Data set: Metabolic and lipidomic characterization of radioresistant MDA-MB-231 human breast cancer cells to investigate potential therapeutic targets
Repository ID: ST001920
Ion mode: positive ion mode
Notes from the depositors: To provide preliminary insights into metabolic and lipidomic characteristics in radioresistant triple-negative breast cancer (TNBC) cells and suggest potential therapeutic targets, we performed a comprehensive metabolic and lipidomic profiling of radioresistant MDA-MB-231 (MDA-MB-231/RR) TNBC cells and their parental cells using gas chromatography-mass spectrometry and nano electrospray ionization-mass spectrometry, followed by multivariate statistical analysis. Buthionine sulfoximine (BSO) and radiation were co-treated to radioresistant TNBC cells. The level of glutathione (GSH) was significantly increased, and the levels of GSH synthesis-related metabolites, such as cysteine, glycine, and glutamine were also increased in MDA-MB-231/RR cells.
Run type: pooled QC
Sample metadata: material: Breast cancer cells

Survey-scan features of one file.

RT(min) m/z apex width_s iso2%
1.31 895.5 2.7e4 9 -
1.31 718.4 2.3e4 5 -
1.31 792.3 2.0e4 8 -
1.31 583.0 1.7e4 1 -
1.31 1008.8 2.5e4 4 -
1.31 783.4 2.4e4 6 -
1.31 1038.1 1.9e4 4 -
1.31 776.8 1.8e4 18 -
1.31 807.8 1.7e4 2 -
1.31 1045.1 1.6e4 1 -
1.31 985.9 1.6e4 1 -
1.32 609.4 3.2e4 13 -
1.32 800.1 2.7e4 1 -
1.32 754.5 1.7e4 3 -
1.32 575.9 1.7e4 3 -
1.32 758.2 3.4e4 4 -
1.32 703.5 2.0e4 10 -
1.32 749.5 1.7e4 2 -
1.32 746.7 2.8e4 2 -
1.32 718.5 2.6e4 7 -
1.32 686.1 2.0e4 6 -
1.32 896.3 2.0e4 1 -
1.32 821.2 2.3e4 8 -
1.32 834.0 1.9e4 6 -
1.32 631.1 1.6e4 5 -
1.32 579.0 2.7e4 5 -
1.32 814.9 2.7e4 9 -
1.32 1014.1 2.2e4 3 -
1.32 798.3 2.1e4 7 -
1.32 821.3 2.1e4 3 -
1.32 826.3 1.8e4 2 -
1.32 580.7 1.6e4 5 -
1.32 685.6 1.6e4 3 -
1.33 532.2 3.1e4 4 -
1.33 1009.6 3.0e4 4 -
1.33 608.6 2.9e4 2 -
1.33 772.8 2.0e4 12 -
1.33 747.4 2.0e4 7 -
1.33 614.7 1.8e4 5 -
1.33 616.8 1.8e4 5 -
1.33 795.8 1.8e4 5 -
1.33 632.9 1.8e4 10 -
1.33 686.1 1.8e4 8 -
1.33 624.2 1.6e4 5 -
1.33 763.7 1.6e4 2 -
1.33 532.1 2.9e4 5 -
1.33 748.3 2.2e4 4 -
1.33 834.9 1.8e4 6 -
1.33 789.6 3.3e4 5 -
1.33 895.6 2.2e4 3 -
1.33 735.6 2.2e4 5 -
1.33 624.8 2.1e4 8 -
1.33 577.2 1.9e4 4 -
1.33 894.9 1.8e4 3 -
1.33 616.4 1.7e4 7 -
1.33 1043.5 1.6e4 6 -
1.33 831.0 1.6e4 4 -
1.33 562.9 3.1e4 1 -
1.33 626.7 2.6e4 6 -
1.33 816.7 2.4e4 1 -
1.33 684.0 2.3e4 7 -
1.33 777.2 1.7e4 12 -
1.33 822.0 1.7e4 5 -
1.33 685.3 1.6e4 2 -
1.33 598.1 1.7e4 2 -
1.33 1063.1 1.6e4 1 -
1.34 592.7 3.1e4 10 -
1.34 585.1 2.8e4 8 -
1.34 615.2 2.2e4 2 -
1.34 627.1 2.0e4 9 -
1.34 823.8 2.0e4 4 -
1.34 1168.3 2.0e4 7 -
1.34 598.2 1.8e4 7 -
1.34 778.2 1.8e4 3 -
1.34 831.1 1.7e4 14 -
1.34 1070.1 1.7e4 2 -
1.34 564.5 1.6e4 3 -
1.34 784.0 1.6e4 1 -
1.34 611.2 3.3e4 8 -
1.34 576.2 2.4e4 12 -
1.34 777.4 1.9e4 4 -
1.34 943.9 1.8e4 4 -
1.34 523.0 1.8e4 5 -
1.34 773.8 1.7e4 13 -
1.34 799.9 3.3e4 3 -
1.34 896.5 2.1e4 4 -
1.34 792.5 2.0e4 12 -
1.34 719.4 1.8e4 1 -
1.34 1008.4 1.8e4 4 -
1.34 703.7 1.8e4 1 -
1.34 631.1 1.7e4 3 -
1.34 1073.8 1.6e4 0 -
1.34 564.2 2.5e4 8 -
1.34 822.9 2.4e4 6 -
1.34 985.4 2.3e4 3 -
1.34 679.0 1.8e4 1 -
1.34 797.7 1.7e4 4 -
1.34 798.7 3.2e4 3 -
1.34 816.8 3.2e4 10 -
1.34 720.1 3.1e4 2 -
